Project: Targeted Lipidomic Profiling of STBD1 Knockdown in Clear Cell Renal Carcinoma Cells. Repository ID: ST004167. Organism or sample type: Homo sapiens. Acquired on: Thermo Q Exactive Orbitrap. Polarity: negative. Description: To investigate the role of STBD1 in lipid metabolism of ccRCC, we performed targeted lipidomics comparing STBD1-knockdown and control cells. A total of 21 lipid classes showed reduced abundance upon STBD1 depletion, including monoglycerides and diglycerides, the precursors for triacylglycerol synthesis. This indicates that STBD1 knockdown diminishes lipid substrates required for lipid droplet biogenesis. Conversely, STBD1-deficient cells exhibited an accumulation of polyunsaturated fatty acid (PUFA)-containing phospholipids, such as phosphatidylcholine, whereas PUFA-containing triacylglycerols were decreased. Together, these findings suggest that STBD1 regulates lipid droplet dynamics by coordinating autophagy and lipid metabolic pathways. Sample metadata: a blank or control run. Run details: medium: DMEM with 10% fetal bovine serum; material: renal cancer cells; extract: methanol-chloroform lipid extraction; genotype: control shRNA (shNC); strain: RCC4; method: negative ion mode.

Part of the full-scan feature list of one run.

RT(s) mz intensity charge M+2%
152 523.3492 1.3e4 1 -
152 450.2997 1.3e4 - -
155 427.1588 1.6e4 1 -
155 409.2732 1.3e4 - -
155 419.3021 1.2e4 - -
157 594.3786 2.5e4 1 -
157 271.1556 1.0e4 - -
159 327.1274 9.6e4 1 -
159 328.1355 2.4e4 - -
159 372.1250 1.9e4 - -
159 548.2976 1.9e4 - -
159 616.2851 1.0e4 - -
160 356.1301 3.7e4 1 -
160 346.1013 1.3e4 - -
161 428.1875 1.3e4 - -
165 491.1555 1.2e4 - -
168 429.1956 9.0e4 1 -
168 667.5340 5.3e4 1 -
168 403.2673 2.3e4 - -
168 382.1459 2.2e4 - -
168 492.1087 1.7e4 - -
168 752.5120 1.3e4 - -
168 455.1923 1.2e4 - -
168 735.5220 1.1e4 - -
169 412.1929 6.2e4 1 -
169 454.1353 3.0e4 - -
169 429.2670 2.4e4 - -
169 473.2832 1.9e4 1 -
169 456.1322 1.6e4 - -
169 427.2879 1.2e4 - -
169 489.1551 1.1e4 - -
171 353.1431 4.6e4 - -
171 490.1119 1.8e4 - -
171 398.1408 1.5e4 - -
171 486.1932 1.2e4 - -
171 432.1618 1.1e4 - -
172 354.1512 1.5e4 - -
172 403.1589 1.2e4 - -
175 462.2555 1.2e4 - -
175 552.3682 1.1e4 - -
181 342.2475 5.4e4 1 -
181 248.9861 2.6e4 - -
181 429.1744 1.9e4 - -
181 346.8722 1.7e4 - -
181 474.1724 1.5e4 - -
181 348.8698 1.2e4 - -
181 379.1587 9.6e4 1 -
181 554.3837 4.2e4 1 -
181 424.1566 3.6e4 - -
183 408.1615 2.0e4 1 -
185 600.2903 1.0e4 - -
186 532.3027 2.1e4 1 -
188 299.2596 2.1e4 1 -
191 370.1458 1.8e4 - -
192 466.3311 8.3e4 1 -
192 341.1430 5.3e4 - -
192 386.1407 1.5e4 - -
196 444.8917 1.2e4 - -
197 1365.9780 1.1e4 - -
200 701.3516 1.3e4 1 -
200 744.4247 1.1e4 - -
201 541.3694 1.3e4 - -
202 265.1483 9.5e4 - -
202 215.8683 8.2e4 - -
202 225.8972 7.4e4 - -
202 573.3910 7.3e4 - -
202 206.9723 7.3e4 - -
202 239.9494 6.5e4 - -
202 217.8654 5.6e4 - -
202 205.8395 5.0e4 - -
202 207.8364 4.9e4 - -
202 390.8720 4.7e4 - -
202 229.9206 3.3e4 - -
202 577.3456 3.1e4 1 29
202 255.8223 3.1e4 - -
202 473.2833 3.1e4 - -
202 257.8195 3.0e4 - -
202 367.9070 2.5e4 - -
202 265.8510 2.4e4 - -
202 241.9464 2.3e4 - -
202 320.8868 2.2e4 - -
202 216.7805 1.9e4 - -
202 267.8484 1.8e4 - -
202 348.8701 1.8e4 - -
202 227.8942 1.8e4 - -
202 209.8336 1.6e4 - -
202 214.7830 1.5e4 - -
202 456.8628 1.4e4 - -
202 258.9161 1.3e4 - -
202 362.8753 1.3e4 - -
202 568.3636 1.3e4 - -
203 587.3745 1.8e4 - -
205 481.3331 1.5e4 1 -
205 398.2346 1.3e4 - -
207 397.2218 7.9e4 1 -
209 601.2805 1.1e4 - -
210 222.7913 1.1e4 - -
210 550.2828 1.1e4 - -
211 533.2924 3.0e4 1 -
214 537.3228 1.0e4 - -
